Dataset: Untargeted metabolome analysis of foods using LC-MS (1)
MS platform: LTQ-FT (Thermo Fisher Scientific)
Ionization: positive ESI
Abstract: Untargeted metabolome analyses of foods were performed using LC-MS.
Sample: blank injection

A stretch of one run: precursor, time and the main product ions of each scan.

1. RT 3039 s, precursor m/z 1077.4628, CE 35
599.882 [7]
743.142 [13]
754.035 [20]
864.361 [4]
977.696 [15]
999.823 [35]
1015.448 [5]
1058.279 [100]
1059.314 [31]
1067.897 [7]

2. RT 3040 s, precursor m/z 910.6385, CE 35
826.754 [3]
834.995 [100]
879.520 [19]
881.920 [53]
889.216 [5]
893.328 [4]
897.317 [48]

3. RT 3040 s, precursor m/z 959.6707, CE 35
697.019 [10]
896.794 [8]
902.595 [100]
907.576 [30]
922.727 [26]
941.045 [10]

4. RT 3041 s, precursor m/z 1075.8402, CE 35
561.150 [100]
982.797 [57]
1057.482 [57]

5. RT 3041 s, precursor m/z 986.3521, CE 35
627.583 [10]
719.102 [21]
731.084 [32]
794.051 [15]
841.518 [32]
864.536 [8]
918.502 [100]
941.982 [9]
974.949 [12]
977.369 [19]

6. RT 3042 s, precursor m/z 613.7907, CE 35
267.088 [21]
357.170 [20]
469.525 [27]
516.364 [28]
568.087 [34]
569.121 [42]
584.987 [100]
590.704 [23]
593.165 [71]
596.477 [81]

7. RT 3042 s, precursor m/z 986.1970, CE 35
441.265 [13]
624.582 [9]
754.417 [25]
805.826 [21]
864.559 [24]
888.237 [13]
941.416 [100]
966.178 [7]
967.040 [12]

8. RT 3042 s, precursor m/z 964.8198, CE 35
673.404 [31]
865.174 [21]
871.239 [44]
879.352 [22]
888.351 [100]
892.731 [19]
924.480 [92]
943.348 [66]

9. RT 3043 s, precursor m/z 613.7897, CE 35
267.100 [33]
282.968 [53]
349.842 [37]
359.971 [48]
524.190 [55]
567.694 [89]
585.542 [80]
595.305 [100]
596.052 [45]
597.035 [39]

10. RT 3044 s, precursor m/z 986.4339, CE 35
573.920 [32]
748.756 [21]
786.509 [24]
892.636 [51]
900.500 [68]
901.562 [34]
923.689 [25]
929.448 [53]
941.179 [65]
971.301 [100]

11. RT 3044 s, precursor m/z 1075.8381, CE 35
584.955 [100]
622.290 [100]
920.829 [54]
985.561 [35]
1043.370 [74]
1055.428 [25]
1068.723 [32]

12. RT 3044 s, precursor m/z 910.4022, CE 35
441.383 [17]
563.647 [6]
591.372 [27]
743.435 [20]
821.913 [6]
838.306 [12]
867.580 [44]
871.983 [15]
890.833 [32]
893.527 [100]

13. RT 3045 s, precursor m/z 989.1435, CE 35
504.429 [81]
835.636 [36]
941.624 [77]
945.623 [52]
971.784 [100]

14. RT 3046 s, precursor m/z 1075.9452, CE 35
978.580 [11]
991.322 [57]
994.260 [18]
1030.271 [72]
1053.669 [100]
1054.278 [66]
1055.081 [57]
1060.588 [68]

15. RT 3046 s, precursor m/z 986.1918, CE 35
367.681 [28]
636.635 [22]
671.095 [78]
676.557 [16]
732.407 [24]
876.234 [16]
941.400 [100]
942.994 [12]
960.846 [14]
983.992 [27]

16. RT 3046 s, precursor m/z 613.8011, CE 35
355.352 [36]
455.550 [26]
469.562 [25]
517.266 [28]
575.954 [32]
577.500 [24]
591.595 [31]
595.049 [32]
596.005 [31]
605.117 [100]

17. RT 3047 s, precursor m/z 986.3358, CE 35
518.447 [44]
870.269 [100]
898.481 [99]
901.582 [41]

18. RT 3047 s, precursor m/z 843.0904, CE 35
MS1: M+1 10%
633.123 [16]
713.186 [14]
803.713 [82]
812.809 [17]
828.703 [11]
833.930 [100]

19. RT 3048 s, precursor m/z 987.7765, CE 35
424.162 [12]
760.186 [49]
792.105 [100]
882.088 [59]
969.474 [30]
970.772 [14]
977.622 [30]

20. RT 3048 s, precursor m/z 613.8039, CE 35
311.344 [51]
473.577 [61]
524.700 [48]
529.518 [81]
553.524 [49]
562.406 [100]
567.445 [57]
572.890 [46]
578.050 [53]
595.429 [100]

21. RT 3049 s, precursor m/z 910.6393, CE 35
420.179 [50]
682.881 [16]
718.215 [26]
764.171 [16]
826.379 [100]
838.581 [37]
865.512 [71]
888.653 [52]
890.188 [39]
894.498 [89]

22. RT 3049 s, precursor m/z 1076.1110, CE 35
518.745 [48]
667.511 [88]
719.092 [12]
793.572 [94]
897.197 [35]
898.229 [20]
936.936 [100]
1007.782 [49]
1040.995 [69]
1050.024 [32]

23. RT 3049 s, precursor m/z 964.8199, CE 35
458.295 [5]
907.941 [7]
923.386 [9]
943.983 [100]
950.597 [3]
956.460 [5]

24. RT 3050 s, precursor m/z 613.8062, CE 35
396.143 [100]
415.098 [54]
461.165 [82]
483.147 [58]
523.746 [54]
594.668 [47]

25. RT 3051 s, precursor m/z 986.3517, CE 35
408.679 [43]
501.274 [14]
619.702 [11]
682.387 [17]
794.092 [17]
838.581 [17]
869.947 [14]
918.095 [100]
943.793 [12]
970.598 [20]

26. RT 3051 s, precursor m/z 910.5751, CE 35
664.653 [39]
703.287 [25]
771.417 [100]
856.320 [75]
865.438 [17]
870.449 [32]
883.718 [63]
885.050 [18]
898.891 [61]
902.604 [50]

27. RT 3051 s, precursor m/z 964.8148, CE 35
667.872 [100]
717.618 [56]
863.442 [94]

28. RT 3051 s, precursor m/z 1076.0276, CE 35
864.341 [57]
990.266 [8]
1011.325 [100]
1054.723 [32]
1055.335 [28]
1063.142 [14]
1066.761 [21]

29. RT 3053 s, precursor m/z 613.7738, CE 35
567.604 [55]
583.056 [67]
596.302 [100]
610.844 [72]

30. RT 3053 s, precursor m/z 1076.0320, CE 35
754.896 [8]
937.432 [100]
938.616 [34]
1057.958 [27]

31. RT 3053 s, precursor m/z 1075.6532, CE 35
341.382 [100]
467.739 [73]

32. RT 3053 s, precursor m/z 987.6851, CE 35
292.220 [35]
511.486 [75]
634.537 [22]
692.409 [22]
742.546 [42]
751.993 [100]
869.449 [26]
899.975 [27]
936.751 [48]
950.551 [37]

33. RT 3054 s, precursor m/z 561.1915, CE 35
333.216 [100]
399.336 [77]
421.067 [97]
465.094 [89]
470.830 [74]
472.431 [92]
507.846 [61]
527.239 [46]
530.935 [77]
544.350 [62]

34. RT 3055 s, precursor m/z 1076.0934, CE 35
458.184 [100]
480.548 [21]
581.571 [26]

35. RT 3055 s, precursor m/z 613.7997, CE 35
449.449 [100]
577.226 [59]

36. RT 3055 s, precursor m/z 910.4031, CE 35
587.956 [22]
727.352 [70]
819.979 [33]
836.133 [48]
868.894 [37]
869.644 [29]
875.724 [18]
882.259 [33]
889.876 [19]
892.626 [100]

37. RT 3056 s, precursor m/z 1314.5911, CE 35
451.039 [20]
600.465 [44]
636.782 [20]
731.272 [75]
1121.755 [19]
1171.180 [100]
1297.163 [13]
1298.959 [16]

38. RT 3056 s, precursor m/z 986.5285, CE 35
471.933 [5]
792.241 [6]
815.460 [75]
937.557 [100]
938.481 [14]
950.069 [14]
951.953 [8]
978.694 [14]

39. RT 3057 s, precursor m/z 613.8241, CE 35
279.913 [26]
468.078 [100]
534.035 [22]
597.106 [50]

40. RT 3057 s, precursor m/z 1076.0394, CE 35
439.144 [14]
455.274 [7]
897.429 [20]
991.061 [28]
997.943 [10]
1007.035 [13]
1015.313 [17]
1039.517 [10]
1053.149 [44]
1054.573 [100]

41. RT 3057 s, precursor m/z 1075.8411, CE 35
820.652 [51]
825.562 [100]
1020.181 [49]
1039.584 [100]

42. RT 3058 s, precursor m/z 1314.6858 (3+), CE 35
1778.980 [5]
1869.470 [3]
1981.883 [100]
1983.472 [3]
1994.659 [3]

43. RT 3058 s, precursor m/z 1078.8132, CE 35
301.974 [100]

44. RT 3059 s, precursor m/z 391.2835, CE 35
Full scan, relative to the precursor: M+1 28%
148.925 [34]
150.064 [66]
151.082 [26]
279.137 [46]
280.042 [29]
356.201 [49]
361.687 [100]
365.015 [40]
375.432 [66]

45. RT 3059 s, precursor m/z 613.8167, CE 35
385.444 [100]
454.823 [39]

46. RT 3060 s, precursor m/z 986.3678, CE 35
493.312 [29]
719.188 [25]
792.480 [32]
849.209 [19]
898.750 [100]
943.040 [72]
944.429 [40]

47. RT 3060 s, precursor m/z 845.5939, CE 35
731.612 [100]
736.103 [77]
827.014 [74]

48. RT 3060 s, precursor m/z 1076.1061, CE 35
751.149 [28]
1015.516 [57]
1019.680 [100]

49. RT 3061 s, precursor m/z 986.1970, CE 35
615.371 [100]
865.989 [61]
868.560 [42]
869.518 [26]

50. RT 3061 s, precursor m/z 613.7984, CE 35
353.100 [10]
409.402 [25]
449.401 [61]
567.870 [91]
595.067 [100]
598.446 [20]

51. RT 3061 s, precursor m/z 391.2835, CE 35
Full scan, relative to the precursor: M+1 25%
149.011 [100]
150.032 [22]
224.987 [30]
269.156 [20]
279.146 [20]
280.014 [91]
343.033 [43]
356.848 [21]
374.301 [93]
375.044 [19]

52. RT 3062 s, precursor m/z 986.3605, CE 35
354.110 [36]
441.743 [17]
958.739 [100]

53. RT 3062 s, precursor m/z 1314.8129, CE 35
493.385 [60]
597.425 [26]
672.537 [15]
728.389 [80]
1057.589 [32]
1079.727 [52]
1083.765 [100]
1153.008 [10]
1158.336 [86]

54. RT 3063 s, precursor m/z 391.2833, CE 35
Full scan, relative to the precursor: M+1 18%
149.166 [19]
149.989 [21]
203.136 [39]
261.859 [25]
278.982 [22]
280.306 [71]
282.866 [45]
342.942 [44]
347.191 [100]
375.058 [70]

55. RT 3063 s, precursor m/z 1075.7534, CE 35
690.508 [8]
865.542 [30]
935.228 [30]
1057.318 [100]
1058.236 [25]

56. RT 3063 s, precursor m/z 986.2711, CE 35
774.862 [46]
792.056 [61]
830.236 [42]
837.344 [100]
852.300 [25]
899.693 [13]
942.659 [58]
946.437 [85]
960.045 [37]
965.728 [39]

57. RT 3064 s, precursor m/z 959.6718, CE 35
372.134 [24]
715.392 [12]
876.855 [78]
942.014 [100]

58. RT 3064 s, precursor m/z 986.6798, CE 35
491.705 [76]
521.900 [100]
969.455 [60]

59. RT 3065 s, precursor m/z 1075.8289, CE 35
475.094 [67]
485.197 [25]
589.516 [100]
654.267 [21]
760.728 [31]
912.759 [35]

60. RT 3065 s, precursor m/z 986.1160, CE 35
728.500 [100]
